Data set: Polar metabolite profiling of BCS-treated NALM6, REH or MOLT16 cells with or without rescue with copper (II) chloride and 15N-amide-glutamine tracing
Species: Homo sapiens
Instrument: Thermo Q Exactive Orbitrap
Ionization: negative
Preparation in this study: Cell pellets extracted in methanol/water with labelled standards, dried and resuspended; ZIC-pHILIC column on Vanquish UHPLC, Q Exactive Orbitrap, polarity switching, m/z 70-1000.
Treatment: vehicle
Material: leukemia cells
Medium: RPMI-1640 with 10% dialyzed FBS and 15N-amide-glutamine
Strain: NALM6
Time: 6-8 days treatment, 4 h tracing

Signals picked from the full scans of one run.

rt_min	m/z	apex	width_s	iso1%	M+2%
12.06	335.063	9.5e5	74	-	-
12.06	210.973	7.6e5	14	-	-
12.06	296.026	7.5e5	18	-	-
12.06	288.950	6.8e5	15	-	-
12.06	200.966	4.5e5	15	-	-
12.06	261.073	4.0e5	12	12	-
12.06	203.021	1.6e5	15	-	-
12.07	229.047	1.3e5	12	-	-
12.08	312.943	1.6e5	11	-	-
12.08	89.011	1.3e5	8	-	-
12.10	247.058	2.9e5	9	-	-
12.11	390.982	4.5e5	23	19	-
12.11	275.019	3.8e5	11	-	-
12.11	112.990	1.9e5	15	-	-
12.11	270.992	1.5e5	17	-	-
12.11	187.026	1.4e5	11	-	-
12.11	207.004	1.4e5	14	-	-
12.13	595.924	3.3e5	12	27	14
12.13	78.959	3.2e5	9	-	-
12.13	320.063	2.2e5	22	-	-
12.16	128.001	1.0e6	35	-	-
12.16	118.944	3.3e5	12	-	-
12.16	216.910	2.0e5	9	-	-
12.16	197.978	1.8e5	20	-	-
12.16	81.046	1.6e5	90	-	-
12.16	272.042	1.3e5	15	-	-
12.18	306.998	1.4e5	9	-	-
12.18	409.044	1.2e6	18	12	3
12.18	235.010	7.7e5	13	10	-
12.18	304.983	3.8e5	9	-	-
12.18	302.967	1.8e5	9	-	-
12.18	303.036	1.2e5	27	-	-
12.20	408.047	3.1e5	18	-	-
12.21	306.986	2.2e6	3	15	9
12.21	423.023	1.1e6	3	10	-
12.21	507.926	5.1e5	15	15	-
12.21	194.929	4.0e5	11	-	-
12.21	407.028	2.8e5	16	26	-
12.21	422.026	2.7e5	3	-	-
12.21	112.019	2.0e5	17	-	-
12.21	229.987	1.9e5	5	-	-
12.21	276.988	1.6e5	5	-	-
12.21	285.988	1.4e5	10	-	-
12.21	98.956	1.3e5	14	-	-
12.23	392.904	4.4e5	15	-	-
12.23	445.009	3.2e5	18	10	-
12.23	390.037	1.3e5	17	-	-
12.23	252.461	2.5e6	15	24	-
12.23	504.931	1.1e6	15	-	-
12.23	251.962	7.5e5	15	-	-
12.23	78.959	4.4e5	27	-	-
12.23	442.018	2.2e5	17	-	-
12.23	351.038	2.1e5	12	-	-
12.23	527.909	1.7e5	14	-	-
12.23	158.926	1.6e5	15	-	-
12.23	138.972	1.4e5	14	-	-
12.23	111.022	1.3e5	27	-	-
12.25	492.933	2.4e5	6	-	-
12.26	403.993	1.2e6	16	10	-
12.26	186.006	7.4e5	17	7	-
12.26	391.033	4.4e5	23	17	-
12.26	402.996	3.8e5	15	-	-
12.26	231.015	3.4e5	15	-	-
12.26	253.459	3.4e5	13	17	-
12.26	142.016	3.3e5	20	-	-
12.26	494.944	2.4e5	12	37	-
12.26	324.026	1.4e5	17	-	-
12.26	211.002	1.2e5	18	-	-
12.28	87.009	8.2e5	32	-	-
12.28	365.037	2.7e5	17	-	-
12.28	318.047	2.3e5	14	16	-
12.28	174.042	1.9e5	15	-	-
12.28	440.050	1.7e5	9	-	-
12.28	438.034	1.4e5	14	-	-
12.31	123.011	7.5e5	18	-	-
12.31	191.030	1.8e5	18	-	-
12.31	126.990	1.7e5	9	-	-
12.31	494.446	1.5e5	11	-	-
12.31	316.031	1.4e5	17	-	-
12.33	290.968	5.3e5	15	3	-
12.33	415.957	4.6e5	16	3	-
12.33	111.010	2.3e6	38	-	-
12.33	216.016	2.1e6	20	-	-
12.33	124.018	1.4e6	12	6	-
12.33	125.026	7.8e5	15	-	-
12.33	212.990	4.4e5	17	-	-
12.33	372.972	2.6e5	15	15	-
12.33	437.926	1.7e5	15	-	-
12.33	177.005	1.6e5	26	-	-
12.36	294.994	5.7e5	20	-	-
12.36	244.047	3.8e5	14	10	-
12.36	197.978	2.3e5	15	-	-
12.36	293.998	1.7e5	14	-	-
12.36	191.028	1.2e5	17	-	-
12.38	96.970	9.3e5	11	-	-
12.38	168.992	2.8e5	18	-	-
12.38	360.972	2.2e5	26	-	-
12.38	108.005	1.8e5	44	-	-
12.38	217.019	1.8e5	18	-	-
12.38	259.023	1.3e5	18	-	-
